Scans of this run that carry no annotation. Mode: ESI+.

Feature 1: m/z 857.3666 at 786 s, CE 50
strong (>30%): 5167.738 861.224

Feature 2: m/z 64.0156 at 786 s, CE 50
strong (>30%): 60.590 60.488 60.306 60.255 60.093 59.887 55.032 54.944 53.043 51.048 49.237 49.147 48.556 48.306 47.679 47.439 47.015 47.012 45.404 45.213 44.925 44.732 44.286 43.804 42.370 41.038

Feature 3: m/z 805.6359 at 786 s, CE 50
strong (>30%): 758.056 292.668 170.157 166.646 143.896 114.823

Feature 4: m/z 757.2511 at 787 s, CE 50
strong (>30%): 110.071 86.096 84.081
medium (5-30%): 180.961

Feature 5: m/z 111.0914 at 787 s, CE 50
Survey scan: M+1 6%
strong (>30%): 111.092
medium (5-30%): 70.065

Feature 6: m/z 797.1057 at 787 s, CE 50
strong (>30%): 654.350 606.702

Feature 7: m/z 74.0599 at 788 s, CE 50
strong (>30%): 46.065
medium (5-30%): 74.060

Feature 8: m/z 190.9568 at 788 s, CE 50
strong (>30%): 114.865 108.904 97.846

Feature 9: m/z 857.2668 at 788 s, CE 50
strong (>30%): 2303.922 2005.504

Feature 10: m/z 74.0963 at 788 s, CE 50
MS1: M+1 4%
strong (>30%): 74.096
medium (5-30%): 46.065

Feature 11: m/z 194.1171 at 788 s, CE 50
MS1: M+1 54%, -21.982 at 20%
strong (>30%): 194.118 135.044 107.049 58.065
medium (5-30%): 191.051

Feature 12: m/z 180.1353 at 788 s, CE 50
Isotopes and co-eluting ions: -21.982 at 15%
strong (>30%): 180.137 74.078 73.075

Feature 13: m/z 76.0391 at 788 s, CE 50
strong (>30%): 76.039 51.340

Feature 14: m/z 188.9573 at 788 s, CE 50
strong (>30%): 147.932 106.904 82.363 72.219 66.321 55.215 47.333

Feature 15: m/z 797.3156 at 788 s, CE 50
strong (>30%): 690.055 652.537 512.157

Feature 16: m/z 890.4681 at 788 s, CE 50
strong (>30%): 886.221 859.470 798.449 754.493 746.411 697.673 676.766 664.297 654.356 627.319 621.653 605.583 563.790 466.270 463.252 458.629 426.761 420.964

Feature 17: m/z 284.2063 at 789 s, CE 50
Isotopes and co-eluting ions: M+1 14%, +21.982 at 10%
strong (>30%): 229.081 181.743 166.230 114.224 81.296 70.065 68.497

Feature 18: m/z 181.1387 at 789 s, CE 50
strong (>30%): 181.139 74.078 61.059
medium (5-30%): 164.112 135.114 121.087 76.094
weak (<5%): 117.104 75.062

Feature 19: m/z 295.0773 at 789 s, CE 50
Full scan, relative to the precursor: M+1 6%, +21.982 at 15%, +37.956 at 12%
strong (>30%): 250.986 226.948 194.792 128.897 117.958 83.036 61.080

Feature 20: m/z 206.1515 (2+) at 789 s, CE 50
strong (>30%): 228.420 206.153 84.081 53.312

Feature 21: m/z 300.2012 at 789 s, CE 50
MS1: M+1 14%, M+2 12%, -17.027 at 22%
strong (>30%): 95.107 68.901

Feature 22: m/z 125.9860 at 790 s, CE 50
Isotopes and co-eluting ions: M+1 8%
strong (>30%): 108.045 84.960 42.800
medium (5-30%): 89.169 86.326 50.531

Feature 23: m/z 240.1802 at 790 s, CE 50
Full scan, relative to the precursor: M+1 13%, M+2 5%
strong (>30%): 228.435 224.550 198.290 130.018 109.754 89.219 78.901 72.419 64.687 51.435

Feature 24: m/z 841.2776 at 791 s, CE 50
strong (>30%): 767.441 731.267

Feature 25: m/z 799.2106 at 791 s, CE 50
strong (>30%): 458.356

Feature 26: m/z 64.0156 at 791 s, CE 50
strong (>30%): 57.185 48.606 42.449

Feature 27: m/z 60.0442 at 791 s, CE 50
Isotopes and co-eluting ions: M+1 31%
strong (>30%): 60.044 43.018
weak (<5%): 42.034

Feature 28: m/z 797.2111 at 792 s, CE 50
strong (>30%): 569.714 407.971

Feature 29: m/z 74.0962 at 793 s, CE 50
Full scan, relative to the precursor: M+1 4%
strong (>30%): 74.096
medium (5-30%): 46.065

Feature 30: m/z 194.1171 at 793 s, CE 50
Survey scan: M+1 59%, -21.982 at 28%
strong (>30%): 194.117 135.044
medium (5-30%): 141.977 107.049 58.065

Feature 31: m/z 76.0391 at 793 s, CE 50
strong (>30%): 76.094 76.039

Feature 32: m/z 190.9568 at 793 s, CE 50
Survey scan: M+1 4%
strong (>30%): 149.932 108.904 54.367 49.567 47.942

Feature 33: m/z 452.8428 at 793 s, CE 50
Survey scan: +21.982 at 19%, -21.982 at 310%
strong (>30%): 335.916 318.073 67.549 66.836 53.759

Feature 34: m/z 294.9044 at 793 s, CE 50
strong (>30%): 274.038 228.420 148.232 101.876 71.383 60.069 50.676

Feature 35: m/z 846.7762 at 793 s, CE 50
strong (>30%): 120.081 110.071
medium (5-30%): 303.190 129.102

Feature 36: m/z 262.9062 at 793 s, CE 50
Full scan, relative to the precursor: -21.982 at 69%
strong (>30%): 164.930 146.951 143.264 137.536 88.684 88.623 83.294 79.195 57.859

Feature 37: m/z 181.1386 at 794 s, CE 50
strong (>30%): 74.079
medium (5-30%): 181.137 147.044 121.087

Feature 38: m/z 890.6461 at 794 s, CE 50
strong (>30%): 830.487 772.415 767.447

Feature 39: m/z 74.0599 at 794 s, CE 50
strong (>30%): 46.065
medium (5-30%): 74.060

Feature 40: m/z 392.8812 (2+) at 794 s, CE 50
strong (>30%): 322.253 271.888 253.879 158.818 156.161 90.297
medium (5-30%): 633.727 573.319 517.424 443.074 215.926 92.782

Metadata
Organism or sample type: Homo sapiens (uninfected)
Mass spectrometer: Thermo Orbitrap Exploris 240
Treatment: vehicle (DMSO)
Health: uninfected
Time: 12 h
Material: red blood cells
Sample: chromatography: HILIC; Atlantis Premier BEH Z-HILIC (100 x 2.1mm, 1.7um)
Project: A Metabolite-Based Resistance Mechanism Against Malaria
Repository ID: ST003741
